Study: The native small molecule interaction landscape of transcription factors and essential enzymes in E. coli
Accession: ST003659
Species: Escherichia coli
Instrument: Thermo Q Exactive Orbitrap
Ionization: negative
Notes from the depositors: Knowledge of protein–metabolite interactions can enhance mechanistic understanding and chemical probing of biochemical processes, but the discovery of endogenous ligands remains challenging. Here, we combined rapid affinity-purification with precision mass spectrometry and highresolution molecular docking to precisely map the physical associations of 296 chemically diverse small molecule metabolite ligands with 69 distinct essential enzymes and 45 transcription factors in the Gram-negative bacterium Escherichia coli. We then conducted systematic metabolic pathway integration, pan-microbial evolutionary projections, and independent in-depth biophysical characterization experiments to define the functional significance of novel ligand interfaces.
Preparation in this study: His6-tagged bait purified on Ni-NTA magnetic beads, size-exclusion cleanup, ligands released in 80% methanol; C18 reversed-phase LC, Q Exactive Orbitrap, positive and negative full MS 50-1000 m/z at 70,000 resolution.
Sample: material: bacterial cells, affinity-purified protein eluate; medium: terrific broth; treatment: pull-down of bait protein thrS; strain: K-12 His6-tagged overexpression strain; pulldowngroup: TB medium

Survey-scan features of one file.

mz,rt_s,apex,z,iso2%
242.883,157,1.8e4,-,-
147.044,157,1.2e4,-,-
158.992,157,1.1e4,-,-
109.941,157,1.1e4,-,-
168.910,157,1.0e4,-,-
251.128,159,1.1e4,-,-
277.144,159,1.1e4,-,-
135.970,160,1.2e4,-,-
117.045,161,1.2e4,-,-
153.966,161,1.0e4,-,-
144.054,164,1.4e4,-,-
224.077,165,3.1e4,-,-
134.045,165,1.4e4,-,-
492.809,165,1.0e4,-,-
269.176,166,1.3e4,-,-
277.144,166,1.2e4,-,-
125.899,169,1.9e4,-,-
231.175,169,1.4e4,-,-
668.762,169,1.3e4,-,-
236.173,169,1.3e4,-,-
186.121,169,1.2e4,-,-
162.076,170,2.4e4,-,-
293.175,170,1.4e4,-,-
355.340,170,1.4e4,-,-
169.069,170,1.2e4,-,-
234.932,170,1.1e4,-,-
142.899,170,1.0e4,-,-
231.123,170,1.0e4,-,-
201.040,171,1.4e4,-,-
159.083,171,1.3e4,-,-
281.160,173,1.4e4,-,-
134.922,173,1.3e4,-,-
320.872,173,1.1e4,-,-
281.139,174,1.1e4,-,-
196.024,175,1.6e4,-,-
244.985,175,1.1e4,-,-
181.013,177,1.4e4,-,-
132.995,177,1.3e4,-,-
154.013,177,1.1e4,-,-
179.107,178,1.3e4,-,-
186.084,179,1.5e4,-,-
107.049,179,1.4e4,-,-
114.055,180,3.4e4,-,-
164.034,180,1.2e4,-,-
135.944,180,9.5e3,-,-
211.170,182,1.7e4,-,-
247.082,182,1.4e4,-,-
718.760,182,1.4e4,-,-
110.035,182,1.3e4,-,-
313.165,182,1.1e4,-,-
193.107,182,1.1e4,-,-
191.070,182,1.1e4,-,-
125.899,183,3.5e4,-,-
269.078,183,2.1e4,-,-
132.065,184,1.3e4,-,-
239.201,184,1.2e4,-,-
148.039,186,1.1e4,-,-
157.013,187,1.2e4,-,-
277.144,187,1.0e4,-,-
146.081,188,3.3e4,-,-
128.070,189,2.3e4,-,-
242.212,189,1.2e4,-,-
255.160,191,1.6e4,-,-
233.190,191,1.5e4,-,-
168.102,191,1.2e4,-,-
240.124,192,1.9e4,-,-
210.040,192,1.3e4,-,-
239.060,192,1.3e4,-,-
192.066,192,1.3e4,-,-
159.084,192,1.2e4,-,-
226.108,193,1.8e4,-,-
181.013,193,1.6e4,-,-
204.087,193,1.5e4,-,-
211.060,193,1.3e4,-,-
235.118,194,2.1e4,-,-
247.170,194,1.5e4,-,-
196.024,194,1.4e4,-,-
297.959,194,1.3e4,-,-
189.127,196,1.6e4,-,-
187.115,196,1.6e4,-,-
169.069,196,1.4e4,-,-
221.118,196,1.2e4,-,-
215.111,197,4.8e4,-,-
158.992,197,1.8e4,-,-
242.103,197,1.7e4,-,-
286.002,197,1.4e4,-,-
314.033,197,1.3e4,-,-
157.013,197,1.2e4,-,-
196.061,198,1.5e4,-,-
209.154,198,1.4e4,-,-
119.049,198,1.3e4,-,-
293.175,198,1.3e4,-,-
1281.975,198,1.1e4,-,-
259.082,200,1.9e4,-,-
145.013,200,1.7e4,-,-
258.134,200,1.5e4,-,-
261.098,200,1.5e4,-,-
237.087,200,1.4e4,-,-
263.113,200,1.4e4,-,-
227.986,200,1.2e4,-,-
